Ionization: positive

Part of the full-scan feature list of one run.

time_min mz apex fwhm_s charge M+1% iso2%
8.87 441.297 1.3e4 7 1 27 -
8.87 783.567 2.5e3 6 - - -
8.87 419.314 4.4e3 8 1 32 -
8.87 533.388 3.1e3 8 - - -
8.89 230.141 3.2e3 3 - - -
8.89 235.043 3.1e3 5 - - -
8.89 761.580 2.8e3 2 - - -
8.89 204.124 2.4e3 5 - - -
8.91 155.154 2.3e3 75 1 13 -
8.92 139.098 3.5e3 4 - - -
8.95 354.286 3.0e3 9 - - -
8.97 236.070 4.1e3 6 - - -
8.98 218.148 2.3e3 4 - - -
8.99 102.090 2.7e3 23 - - -
9.00 332.327 1.2e4 2 - - -
9.00 310.312 1.2e4 2 - - -
9.00 280.095 6.9e3 5 - - -
9.00 167.992 6.1e3 3 - - -
9.00 140.998 6.0e3 3 - - -
9.00 318.925 4.5e3 1 - - -
9.00 339.343 3.0e3 8 - - -
9.00 225.196 2.6e3 2 - - -
9.00 302.080 2.6e3 2 - - -
9.00 132.054 2.5e3 2 - - -
9.01 220.026 6.4e3 3 - - -
9.01 760.575 5.9e3 2 1 47 -
9.01 175.096 3.0e3 12 - - -
9.01 533.385 2.3e3 10 - - -
9.02 230.141 3.0e3 5 - - -
9.02 494.315 2.7e3 17 - - -
9.02 664.459 2.7e3 45 - - -
9.02 426.217 2.4e3 22 - - -
9.02 229.139 8.6e3 8 - - -
9.03 139.097 3.5e3 12 - - -
9.03 133.074 2.7e3 55 - - -
9.03 151.092 2.4e3 2 - - -
9.04 236.070 4.1e3 3 - - -
9.04 235.043 2.8e3 8 - - -
9.04 760.582 4.8e3 19 - - -
9.05 494.318 2.9e3 5 - - -
